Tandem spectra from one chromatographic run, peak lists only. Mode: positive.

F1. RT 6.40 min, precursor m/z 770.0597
184.0734 : 35
579.5353 : 15
580.5372 : 100
581.5383 : 38
597.4867 : 11
598.4899 : 7
721.4756 : 14
722.4786 : 11
752.5456 : 5
758.5682 : 84
759.5686 : 77
760.5740 : 7
770.0593 : 10

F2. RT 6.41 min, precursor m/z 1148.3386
184.0744 : 7
597.4830 : 4
721.4730 : 7
758.5676 : 77
759.5723 : 7
780.5499 : 100
1148.3434 : 24

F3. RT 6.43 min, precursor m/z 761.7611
184.0733 : 100
185.0762 : 46
186.0777 : 35
187.0806 : 5
759.1281 : 6

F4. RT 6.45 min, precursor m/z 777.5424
184.0724 : 3
443.2535 : 1
478.3278 : 10
502.2583 : 1
502.3285 : 12
509.3040 : 1
521.3112 : 1
575.5012 : 5
605.5482 : 1
637.4181 : 2
640.2605 : 1
649.4229 : 5
649.9296 : 1
664.2642 : 1
718.5085 : 1
737.4423 : 2
758.5656 : 5
758.6011 : 1
759.5632 : 1
760.5887 : 1
772.5074 : 1
777.5389 : 100

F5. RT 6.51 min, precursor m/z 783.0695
184.0734 : 100
185.0764 : 5
758.5672 : 7
759.5701 : 4
780.5492 : 6
781.5475 : 4

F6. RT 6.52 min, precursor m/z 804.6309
184.0732 : 24
621.4853 : 17
745.4765 : 20
746.5691 : 100
782.5666 : 11
783.5746 : 8
784.5836 : 16

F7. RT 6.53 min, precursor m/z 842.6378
184.0735 : 12
784.5824 : 100
842.6354 : 15

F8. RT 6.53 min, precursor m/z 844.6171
184.0734 : 10
785.5872 : 13
786.5907 : 100

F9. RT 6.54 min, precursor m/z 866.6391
184.0735 : 10
808.5831 : 100
866.6360 : 16

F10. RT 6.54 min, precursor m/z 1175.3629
184.0728 : 13
746.5632 : 6
747.5728 : 6
758.5661 : 53
759.5663 : 11
760.5742 : 4
780.5470 : 9
781.5543 : 7
782.5662 : 24
784.5825 : 100
785.5861 : 31
786.5851 : 7
806.5672 : 14
807.5700 : 15
808.5838 : 49
809.5930 : 4
1175.3524 : 19

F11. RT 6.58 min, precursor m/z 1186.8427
184.0723 : 21
746.5606 : 15
747.4879 : 8
758.5644 : 40
759.5680 : 16
772.5808 : 16
780.5512 : 23
781.5524 : 11
782.5667 : 16
783.5706 : 7
784.5846 : 100
785.5818 : 35
786.5979 : 8
796.5879 : 13
797.5801 : 9
806.5619 : 82
807.5656 : 27
808.5808 : 54
809.5901 : 24
830.5652 : 29
831.5684 : 16
1186.8499 : 98

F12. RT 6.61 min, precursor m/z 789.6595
184.0741 : 27
730.4865 : 8
731.6031 : 100

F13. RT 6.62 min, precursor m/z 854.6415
184.0737 : 11
796.5830 : 100
854.6310 : 22

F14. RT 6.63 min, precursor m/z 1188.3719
184.0739 : 11
758.5697 : 5
766.5737 : 7
772.5817 : 7
773.5851 : 5
784.5834 : 100
785.5883 : 31
786.5856 : 6
792.5855 : 4
806.5656 : 15
807.5663 : 13
808.5845 : 47
809.5880 : 11
810.5986 : 5

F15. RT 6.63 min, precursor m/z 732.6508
125.0003 : 4
184.0734 : 100
185.0766 : 29
714.5974 : 8
730.2565 : 5

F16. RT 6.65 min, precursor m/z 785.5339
125.0005 : 5
184.0737 : 100
185.0770 : 35
783.0630 : 11

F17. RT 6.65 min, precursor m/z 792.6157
184.0741 : 87
651.5352 : 12
734.5699 : 100
784.5848 : 7

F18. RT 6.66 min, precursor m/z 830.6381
184.0737 : 13
647.5007 : 7
771.4929 : 8
772.5848 : 100

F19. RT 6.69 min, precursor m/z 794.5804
184.0730 : 13
185.0767 : 3
186.0771 : 1
589.5181 : 1
611.4995 : 5
735.4922 : 6
735.5687 : 3
736.5734 : 24
785.5854 : 1
794.5844 : 100

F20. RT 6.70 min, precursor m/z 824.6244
184.0727 : 15
766.5723 : 100
824.6142 : 29

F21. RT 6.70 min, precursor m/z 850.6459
184.0730 : 12
792.5878 : 100
850.6348 : 16

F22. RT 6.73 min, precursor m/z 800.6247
184.0733 : 15
742.5733 : 100
800.6190 : 23

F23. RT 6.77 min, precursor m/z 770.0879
184.0740 : 67
185.0774 : 11
760.5852 : 67
761.5894 : 100
762.5919 : 53

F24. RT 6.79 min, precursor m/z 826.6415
184.0732 : 13
768.5897 : 100
826.6404 : 16

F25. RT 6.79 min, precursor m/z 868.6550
184.0735 : 11
810.6003 : 100
868.6566 : 16

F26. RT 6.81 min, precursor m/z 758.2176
184.0735 : 100
185.0763 : 5

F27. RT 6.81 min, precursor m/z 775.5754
184.0729 : 84
185.0764 : 12
186.0762 : 8
385.2740 : 76
386.2759 : 100
390.2770 : 42
391.2803 : 33
509.2862 : 8
634.5245 : 41
731.4884 : 5
760.5826 : 86
761.5869 : 55
766.5975 : 4
768.5927 : 23
772.5818 : 59
773.5866 : 61

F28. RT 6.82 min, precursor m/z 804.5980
184.0732 : 100
619.5681 : 8
621.4886 : 11
745.4910 : 10
745.5623 : 4
745.6079 : 6
746.5786 : 92
760.5815 : 15
801.9927 : 5

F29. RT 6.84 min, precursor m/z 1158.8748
184.0732 : 8
760.5822 : 89
761.5850 : 100
762.5864 : 51
763.5899 : 9

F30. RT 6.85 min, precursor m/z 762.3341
184.0734 : 100
185.0766 : 40
186.0779 : 15
760.1400 : 6

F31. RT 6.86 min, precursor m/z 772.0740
184.0734 : 100
185.0775 : 7
599.4960 : 9
600.5033 : 8
723.4924 : 15
724.4937 : 11
760.5826 : 86
761.5840 : 72
762.5895 : 6
772.0731 : 15

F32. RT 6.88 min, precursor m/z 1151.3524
184.0737 : 7
599.5125 : 4
723.4896 : 7
748.5965 : 5
760.5848 : 87
761.5751 : 6
761.5946 : 6
782.5633 : 100
783.5555 : 6
783.5869 : 4
1151.3610 : 30

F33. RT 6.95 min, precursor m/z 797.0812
184.0729 : 100
185.0752 : 18
186.0791 : 6
603.5403 : 4
607.5633 : 7
608.5592 : 5
625.5120 : 4
749.5068 : 7
760.5722 : 9
760.6042 : 4
761.5822 : 15
782.5623 : 22
783.5697 : 15
786.5966 : 93
787.5981 : 77
788.6058 : 96
789.6075 : 64
790.6072 : 19
797.0766 : 8

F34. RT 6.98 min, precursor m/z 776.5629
184.0738 : 100
185.0786 : 17
186.0736 : 6
361.2762 : 44
387.2885 : 84
390.2791 : 34
416.2925 : 36
510.2894 : 4
522.3500 : 6
635.5323 : 71
718.5734 : 53
744.6011 : 5
748.5926 : 13
749.5844 : 7
758.5450 : 9
774.0565 : 4

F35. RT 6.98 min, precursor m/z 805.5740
184.0737 : 10
502.2660 : 1
502.3292 : 12
503.3320 : 1
506.3601 : 8
506.3822 : 1
507.3715 : 1
603.5410 : 4
622.5707 : 2
651.5521 : 1
663.4370 : 6
664.2788 : 3
665.4553 : 2
746.5425 : 2
765.4710 : 3
782.5717 : 2
783.5831 : 1
784.5864 : 2
786.5881 : 5
786.6165 : 2
787.6055 : 2
805.5756 : 100

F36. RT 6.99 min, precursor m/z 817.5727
184.0739 : 8
185.0749 : 1
447.2982 : 1
502.3271 : 7
506.3603 : 10
526.3309 : 3
627.5327 : 2
632.5651 : 2
634.5212 : 3
675.4290 : 2
758.5230 : 5
758.5588 : 2
759.5785 : 15
786.5965 : 2
786.6371 : 2
787.6231 : 3
789.5057 : 2
810.6059 : 3
812.5757 : 2
812.6035 : 2
812.6358 : 2
817.5743 : 100

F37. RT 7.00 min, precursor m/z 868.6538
184.0737 : 11
810.6003 : 100
868.6533 : 15

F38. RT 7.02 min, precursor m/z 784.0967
184.0733 : 100
185.0770 : 5

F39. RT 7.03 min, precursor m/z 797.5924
184.0729 : 46
185.0764 : 5
625.5127 : 12
749.5070 : 13
786.5967 : 100
787.5996 : 9
788.6039 : 4
789.6087 : 4

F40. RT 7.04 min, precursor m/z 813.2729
184.0731 : 100
185.0762 : 23
186.0777 : 11

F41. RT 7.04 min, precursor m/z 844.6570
184.0735 : 11
786.5966 : 100
844.6502 : 13

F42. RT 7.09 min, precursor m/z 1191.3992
184.0737 : 8
774.5956 : 4
775.6066 : 4
786.6014 : 100
787.6026 : 32
788.6048 : 8
808.5840 : 29
809.5826 : 26
810.5979 : 43
1191.3835 : 29

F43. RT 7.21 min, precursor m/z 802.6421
184.0730 : 20
744.5884 : 100

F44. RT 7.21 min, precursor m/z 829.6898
184.0736 : 67
769.5908 : 4
770.5017 : 4
770.6083 : 7
771.6076 : 100
812.6130 : 9

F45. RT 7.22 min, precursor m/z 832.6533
184.0733 : 13
649.5148 : 15
773.5065 : 15
774.5969 : 100

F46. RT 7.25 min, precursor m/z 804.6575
184.0730 : 14
253.0887 : 10
746.6049 : 100
804.6527 : 16

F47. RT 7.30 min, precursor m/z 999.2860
267.0004 : 1
281.0518 : 4
282.0551 : 1
297.0833 : 1
341.0184 : 3
342.0158 : 2
355.0667 : 11
356.0719 : 6
371.0980 : 12
372.1034 : 8
429.0865 : 6
430.0874 : 6
445.1192 : 8
446.1192 : 6
503.1126 : 3
504.1129 : 5
762.5954 : 3
763.5949 : 3
948.2397 : 1
964.2450 : 10
996.0807 : 1
999.2858 : 100

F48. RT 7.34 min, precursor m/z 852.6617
184.0734 : 12
794.6041 : 100
852.6530 : 20

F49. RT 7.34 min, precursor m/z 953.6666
184.0730 : 14
759.6345 : 100
953.6608 : 20

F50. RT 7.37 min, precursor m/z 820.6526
184.0735 : 18
762.5988 : 100

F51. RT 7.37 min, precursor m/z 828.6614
184.0739 : 16
770.6049 : 100
828.6558 : 21

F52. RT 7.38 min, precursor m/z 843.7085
184.0735 : 17
785.6520 : 100
843.7002 : 14

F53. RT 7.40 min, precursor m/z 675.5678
59.0620 : 56
184.0727 : 19
337.2751 : 43
339.2850 : 2
675.5734 : 100

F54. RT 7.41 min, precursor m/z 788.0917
184.0732 : 100
185.0766 : 6

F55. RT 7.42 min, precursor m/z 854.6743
184.0728 : 11
796.6197 : 100
854.6719 : 12

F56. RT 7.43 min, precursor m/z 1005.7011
184.0732 : 12
811.5970 : 5
811.6653 : 100
1005.6910 : 19

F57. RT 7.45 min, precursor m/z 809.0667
146.9840 : 7
184.0729 : 100
624.5632 : 21
625.5203 : 15
625.5699 : 66
626.5175 : 11
626.5890 : 20
748.5446 : 9
748.5817 : 7
749.4937 : 10
749.5667 : 96
750.4905 : 5
750.5281 : 16
750.5684 : 8
750.5804 : 9
774.5692 : 12
784.5781 : 21
788.6162 : 66
789.5850 : 12
789.6138 : 39
790.6245 : 11
809.0606 : 10

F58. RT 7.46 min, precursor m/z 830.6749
184.0736 : 13
772.6201 : 100
830.6650 : 18

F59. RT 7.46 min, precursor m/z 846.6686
184.0741 : 11
788.6130 : 100
846.6638 : 17

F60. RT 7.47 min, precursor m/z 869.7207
184.0740 : 17
811.6662 : 100
869.7166 : 17

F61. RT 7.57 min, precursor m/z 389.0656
116.9681 : 26
134.9790 : 4
195.0363 : 100
371.0551 : 20
389.0650 : 7

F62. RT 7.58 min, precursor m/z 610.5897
59.0631 : 13
267.0064 : 5
281.0485 : 3
311.2579 : 32
339.2880 : 36
355.0633 : 4
355.0795 : 3
356.0728 : 3
534.5215 : 3
575.5029 : 60
593.5128 : 5
610.5845 : 100

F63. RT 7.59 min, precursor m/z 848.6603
184.0734 : 16
789.6173 : 5
790.6220 : 35
848.6522 : 100

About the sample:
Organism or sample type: Homo sapiens
Run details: clinical group: healthy control; material: fasted plasma; method: positive mode QTOF
Data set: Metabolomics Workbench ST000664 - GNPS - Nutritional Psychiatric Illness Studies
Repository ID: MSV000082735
